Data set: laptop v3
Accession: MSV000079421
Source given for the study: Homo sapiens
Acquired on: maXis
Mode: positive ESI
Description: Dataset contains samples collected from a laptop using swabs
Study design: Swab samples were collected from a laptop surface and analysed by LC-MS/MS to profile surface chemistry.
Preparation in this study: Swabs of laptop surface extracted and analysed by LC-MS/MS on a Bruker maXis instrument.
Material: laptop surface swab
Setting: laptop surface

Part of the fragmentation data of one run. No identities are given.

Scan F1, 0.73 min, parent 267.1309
# Peak m/z	Relative intensity
62.9395	0.55
119.0367	0.58
119.1105	0.59
135.1261	0.56
141.0541	0.59
147.1214	0.56
154.0462	0.69
157.9879	0.67
164.9948	0.64
165.1073	0.68
181.0453	0.86
181.1015	0.68
184.9894	0.56
209.0804	0.59
221.1093	0.59
225.0087	0.56
231.1379	0.62
249.1437	0.59
250.1579	0.60
251.0865	0.58
261.0844	0.68
265.1389	1.00

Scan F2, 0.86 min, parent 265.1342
# Peak m/z	Relative intensity
117.8985	0.57
139.0940	0.55
143.9958	0.56
149.0941	0.60
150.1254	0.73
161.0573	0.56
162.0810	0.71
163.0751	0.61
165.1000	0.62
177.0546	0.64
181.0592	0.69
188.0938	0.69
191.0963	0.66
216.9310	0.64
221.0566	1.00
226.0036	0.60
232.1008	0.57
233.1593	0.62
249.1457	0.82
250.1553	0.68
263.1261	0.77
263.2003	0.56

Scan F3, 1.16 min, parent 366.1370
# Peak m/z	Relative intensity
68.9748	0.30
111.0441	0.40
125.0978	0.34
137.0585	0.36
146.0261	0.32
153.0532	0.34
167.0807	0.37
168.0717	0.32
183.0994	0.63
203.0689	0.32
209.0775	0.54
209.1081	0.73
216.9775	0.32
219.9106	0.32
223.0940	1.00
228.0556	0.32
234.1620	0.33
249.1463	0.32
290.1285	0.30
325.1456	0.30
362.0437	0.30
366.1356	0.61

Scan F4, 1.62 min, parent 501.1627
# Peak m/z	Relative intensity
71.9881	0.14
144.9254	0.13
148.0541	0.13
151.0794	0.14
175.0413	0.14
176.9936	0.12
179.0738	0.12
183.0994	0.28
227.0300	0.14
227.0779	0.12
252.1215	0.16
286.0382	0.12
297.1961	0.14
313.1077	0.14
317.0893	0.23
338.1076	0.43
357.9994	0.13
364.8456	0.13
369.0662	0.14
450.9933	0.18
486.0933	0.14
501.1588	1.00

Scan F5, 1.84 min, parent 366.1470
# Peak m/z	Relative intensity
139.0727	0.68
157.0820	0.57
174.0822	0.42
181.0814	1.00
183.0335	0.60
183.0962	0.91
183.1385	0.66
206.0895	0.43
209.0777	0.43
212.0758	0.46
214.9640	0.46
227.0358	0.47
240.1332	0.56
241.0462	0.45
241.1450	0.47
243.1037	0.51
249.0082	0.53
253.0378	0.46
261.9754	0.44
292.8548	0.44
304.1644	0.48
319.1106	0.54

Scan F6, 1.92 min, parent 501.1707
# Peak m/z	Relative intensity
139.0397	0.65
169.0464	1.00
181.0782	0.72
183.1040	0.72
192.0437	0.66
210.9997	0.68
213.1310	0.65
233.0724	0.84
289.1435	0.70
300.1545	0.73
317.0568	0.69
344.1429	0.66
359.1020	0.75
362.0472	0.73
365.1336	0.72
384.1496	0.68
408.0227	0.65
437.2019	0.70
445.7797	0.66
457.8001	0.66
473.1975	0.66
490.2355	0.66

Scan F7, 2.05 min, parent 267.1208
# Peak m/z	Relative intensity
88.9500	0.43
95.0856	0.38
99.0429	0.34
99.1023	0.36
105.0750	0.35
109.9489	0.34
123.0448	0.34
145.0979	0.37
147.0373	0.42
155.0501	0.49
167.1015	0.37
176.0927	0.38
181.0243	0.36
181.0832	0.37
188.0746	0.41
191.0451	0.41
195.8881	0.37
213.0821	0.43
249.1387	0.36
250.1567	0.44
265.1414	0.37
267.1236	1.00

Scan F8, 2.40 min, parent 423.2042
# Peak m/z	Relative intensity
123.0424	0.09
126.0159	0.07
140.0452	0.08
183.0336	0.09
183.1035	0.08
194.0525	0.08
205.0830	0.07
207.1005	0.07
209.0823	0.08
220.0581	0.07
221.0436	0.08
221.0833	0.09
223.0946	1.00
224.0985	0.14
225.1105	0.61
226.1030	0.07
227.0298	0.07
247.0916	0.07
251.1309	0.15
265.0864	0.09
291.0744	0.07
411.1501	0.08

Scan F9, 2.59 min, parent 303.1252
# Peak m/z	Relative intensity
72.0420	0.06
94.0458	0.07
122.0370	0.46
123.0403	0.10
133.0309	0.07
137.0593	1.00
138.0645	0.10
149.0599	0.06
152.0619	0.08
153.0691	0.16
157.0625	0.07
165.0709	0.10
169.0581	0.07
180.0560	0.08
181.0648	0.18
182.0746	0.08
183.0732	0.09
187.0695	0.06
197.0585	0.11
198.1095	0.06
210.0617	0.07
277.7881	0.07

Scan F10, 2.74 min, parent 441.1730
# Peak m/z	Relative intensity
85.9135	0.10
95.0544	0.10
122.0341	0.13
123.0439	0.11
123.0806	0.16
136.0530	0.11
137.0575	0.17
138.9858	0.10
140.0436	0.11
141.0594	0.14
166.0925	0.11
189.0719	0.12
199.0088	0.10
224.1088	0.10
241.1415	0.10
243.0928	0.17
251.1255	0.22
252.1244	0.22
253.1293	0.12
254.1111	0.22
283.1862	0.11
441.1739	1.00

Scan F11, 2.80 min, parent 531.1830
# Peak m/z	Relative intensity
122.0604	0.32
142.0974	0.26
172.0415	0.24
187.0964	0.23
211.0782	0.26
226.0943	0.23
251.1308	0.44
269.0991	0.25
274.0762	0.25
275.0943	0.27
283.1455	0.53
293.1062	0.23
306.0500	0.24
309.1550	0.28
316.1473	0.23
323.1522	0.23
337.6772	0.28
343.1069	0.25
368.0956	0.25
437.1934	0.23
529.1777	0.26
531.1832	1.00

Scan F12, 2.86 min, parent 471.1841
# Peak m/z	Relative intensity
123.0440	0.18
137.0579	0.14
140.0439	0.15
173.0789	0.13
181.0506	0.20
189.0501	0.14
193.0827	0.18
207.0670	0.14
219.0638	0.32
225.1104	0.12
234.0873	0.54
235.0951	0.23
261.1136	0.14
265.1408	0.24
277.1095	0.12
279.1181	0.15
283.1133	0.14
283.1514	0.63
284.1580	0.25
440.1594	0.16
441.1782	0.15
471.1836	1.00

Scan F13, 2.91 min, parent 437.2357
# Peak m/z	Relative intensity
109.0305	0.04
110.0134	0.04
121.0389	0.04
125.0978	0.05
142.0667	0.05
149.0944	0.04
163.0339	0.04
165.0919	0.04
169.0165	0.05
182.0662	0.05
185.0756	0.04
209.0828	0.10
249.1149	0.06
251.0876	0.04
251.1235	0.16
252.1289	0.06
253.1387	0.09
267.1546	0.07
295.1116	0.05
310.0445	0.05
316.1653	0.04
437.2345	1.00

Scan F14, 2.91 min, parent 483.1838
# Peak m/z	Relative intensity
153.0562	0.14
164.1428	0.15
181.0490	0.17
191.1107	0.14
193.0579	0.21
195.0620	0.14
200.0537	0.17
225.0415	0.15
239.0723	0.15
250.0635	0.18
255.1508	0.14
265.1435	0.17
267.1573	0.17
277.0776	0.17
281.0986	0.19
281.1363	0.20
283.1485	0.33
295.1578	0.19
297.1709	0.22
301.0993	0.14
481.2633	0.39
483.1853	1.00

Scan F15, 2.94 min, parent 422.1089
# Peak m/z	Relative intensity
106.0274	0.54
107.0457	0.23
122.0353	0.29
124.0380	1.00
125.0450	0.16
137.0224	0.37
137.0590	0.37
138.0287	0.16
139.0370	0.26
149.0525	0.15
151.0841	0.15
161.0908	0.17
188.0525	0.16
191.0762	0.16
193.1062	0.16
194.9843	0.15
214.0989	0.15
225.1073	0.20
265.1493	0.16
268.0830	0.31
279.1152	0.24
281.1291	0.17

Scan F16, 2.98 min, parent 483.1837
# Peak m/z	Relative intensity
137.0598	0.23
138.0613	0.11
149.0630	0.09
161.0544	0.10
193.0601	0.15
225.0385	0.11
239.1260	0.20
256.0731	0.09
265.0891	0.13
265.1425	0.14
267.1014	0.13
267.1253	0.13
267.1564	0.12
271.1148	0.13
281.1324	0.12
283.1443	0.11
285.1093	0.17
297.1164	0.12
298.1116	0.09
315.1139	0.12
481.2596	1.00
483.1858	0.98

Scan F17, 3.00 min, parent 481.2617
# Peak m/z	Relative intensity
137.0588	0.08
146.0717	0.03
150.0569	0.04
191.1001	0.03
194.0765	0.03
195.0787	0.05
195.0991	0.04
207.1022	0.03
225.1135	0.04
239.0701	0.03
239.1224	0.06
265.0832	0.04
265.1449	0.04
267.1556	0.13
268.1612	0.03
281.1372	0.05
283.1569	0.04
297.1180	0.03
317.8152	0.03
379.7932	0.03
465.1925	0.04
481.2627	1.00

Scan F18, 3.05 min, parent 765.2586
# Peak m/z	Relative intensity
97.0326	0.16
110.8850	0.15
123.0409	0.21
151.0383	0.24
219.0995	0.19
223.0268	0.17
249.1135	0.19
249.2438	0.15
327.1677	0.18
367.7340	0.16
381.1783	0.15
393.1446	0.30
411.2067	0.15
441.1615	0.22
449.1506	0.22
499.2126	0.23
533.2172	0.18
549.6939	0.15
603.2045	0.67
604.1832	0.21
605.2574	0.18
765.2634	1.00

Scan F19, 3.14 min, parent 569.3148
# Peak m/z	Relative intensity
123.0413	0.04
151.0349	0.06
181.0468	0.05
219.0978	0.04
254.1029	0.06
265.0483	0.05
267.1600	0.06
271.0549	0.04
291.1183	0.04
309.1247	0.05
309.1718	0.06
311.1875	0.05
323.1430	0.12
323.1530	0.06
325.1664	0.06
325.2044	0.05
327.1804	0.05
339.1821	0.07
353.1815	0.04
369.2276	0.04
370.2320	0.05
569.3131	1.00

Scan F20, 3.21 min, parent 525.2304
# Peak m/z	Relative intensity
122.9652	0.06
123.0500	0.08
137.0963	0.06
147.0443	0.07
159.0821	0.08
162.0690	0.06
167.0693	0.08
181.0469	0.08
210.1189	0.11
249.1467	0.07
265.1061	0.09
265.1411	0.16
267.1550	1.00
268.1545	0.19
279.1128	0.07
281.1390	0.11
283.1513	0.15
335.1002	0.08
359.1512	0.07
365.1445	0.07
393.1952	0.12
525.2285	0.90

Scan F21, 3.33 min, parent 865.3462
# Peak m/z	Relative intensity
285.1315	0.50
286.1335	0.07
441.1545	0.12
603.2050	1.00
604.2095	0.34
605.2085	0.11

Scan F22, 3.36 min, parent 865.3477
# Peak m/z	Relative intensity
149.0615	0.05
151.0376	0.06
167.0719	0.06
181.0504	0.07
185.0439	0.06
191.1383	0.05
199.0762	0.05
248.1405	0.05
285.1302	0.50
286.1353	0.12
287.0595	0.06
291.1146	0.05
313.0933	0.05
325.0990	0.06
329.1414	0.05
392.7130	0.04
440.1424	0.05
441.1512	0.09
465.2504	0.04
603.2045	1.00
604.2062	0.20
605.2129	0.06

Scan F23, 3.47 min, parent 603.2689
# Peak m/z	Relative intensity
103.0563	0.15
109.0621	0.11
151.0386	0.12
209.0471	0.38
212.0886	0.12
213.0437	0.12
227.0591	1.00
228.0644	0.26
245.0688	0.86
263.0814	0.30
307.1502	0.15
317.1473	0.12
321.1571	0.17
335.1741	0.18
341.1642	0.11
351.1780	0.16
365.1811	0.11
367.2148	0.13
415.1621	0.62
416.1671	0.11
531.2800	0.12
601.3215	0.12

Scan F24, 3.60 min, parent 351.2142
# Peak m/z	Relative intensity
95.0524	0.05
97.0637	0.05
159.1170	0.07
165.9975	0.05
171.1039	0.05
175.0812	0.05
181.0479	0.05
182.0553	0.05
207.1296	0.05
211.1122	0.05
239.2524	0.05
251.1333	0.05
252.1351	0.07
265.0804	0.05
284.1405	0.06
301.2923	0.05
304.2299	0.05
333.2010	0.16
349.1623	0.14
349.1768	0.07
349.1923	0.09
351.2136	1.00

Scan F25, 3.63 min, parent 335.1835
# Peak m/z	Relative intensity
93.0067	0.15
105.0707	0.14
122.0326	0.13
129.0664	0.13
131.9779	0.14
150.0909	0.25
157.0146	0.14
167.0369	0.12
167.0719	0.22
169.0734	0.13
175.0885	0.14
182.0689	0.17
198.0478	0.15
207.0812	0.14
219.1151	0.12
221.0773	0.33
231.0261	0.13
237.1106	0.12
254.1397	0.12
278.1427	0.12
333.2524	0.12
335.1819	1.00

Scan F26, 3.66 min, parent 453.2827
# Peak m/z	Relative intensity
105.0702	0.08
123.0778	0.06
137.0634	0.06
140.9929	0.05
146.0020	0.06
146.1032	0.06
147.0782	0.08
149.0987	0.06
167.1014	0.09
185.1125	0.06
229.0871	0.08
240.9878	0.06
243.0264	0.06
250.0954	0.06
373.1959	0.05
379.2049	0.05
407.2325	0.07
433.2582	0.06
435.2752	0.23
450.2539	0.07
451.2650	0.57
453.2824	1.00

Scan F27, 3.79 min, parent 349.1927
# Peak m/z	Relative intensity
93.0719	0.13
107.0470	0.14
109.0623	0.18
110.9708	0.12
116.0850	0.13
130.0743	0.14
131.0840	0.16
153.0945	0.22
171.1165	0.13
173.0619	0.15
179.0603	0.13
185.1407	0.12
192.0715	0.14
225.1342	0.12
235.0941	0.13
249.1410	0.12
251.1248	0.13
282.0833	0.13
287.1590	0.12
333.2043	0.14
347.1869	0.17
349.1977	1.00

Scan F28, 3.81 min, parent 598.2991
# Peak m/z	Relative intensity
107.0497	0.09
125.0003	0.13
165.0582	0.05
167.0723	0.09
171.0793	0.06
171.1143	0.05
173.0568	0.04
184.0736	1.00
185.0786	0.04
192.1089	0.04
211.0914	0.05
217.0857	0.05
225.0786	0.05
271.0908	0.04
336.1954	0.04
381.2260	0.04
479.2534	0.05
481.2720	0.06
578.3456	0.04
579.3527	0.07
595.3397	0.10
596.3516	0.10

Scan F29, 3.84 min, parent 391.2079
# Peak m/z	Relative intensity
107.0845	0.11
124.9999	0.08
133.1018	0.12
134.0602	0.11
138.0613	0.08
142.0714	0.08
147.0779	0.16
152.1123	0.08
160.0687	0.11
181.0446	0.08
186.0914	0.11
191.1348	0.08
195.1369	0.08
245.1384	0.11
251.1212	0.15
259.1360	0.12
333.1627	0.12
347.2101	0.09
373.1949	0.12
389.1962	0.12
389.2533	0.09
391.2090	1.00

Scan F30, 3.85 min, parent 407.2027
# Peak m/z	Relative intensity
105.0666	0.14
111.0789	0.14
121.1045	0.19
163.0762	0.12
167.0724	0.13
209.1119	0.21
210.0879	0.11
219.1384	0.13
222.0979	0.11
223.0871	0.14
225.0606	0.16
225.0999	0.15
233.1154	0.28
237.1016	0.11
251.1241	1.00
252.1284	0.23
265.1307	0.13
293.1330	0.29
364.2640	0.15
389.1941	0.15
405.1956	0.12
407.2021	0.59
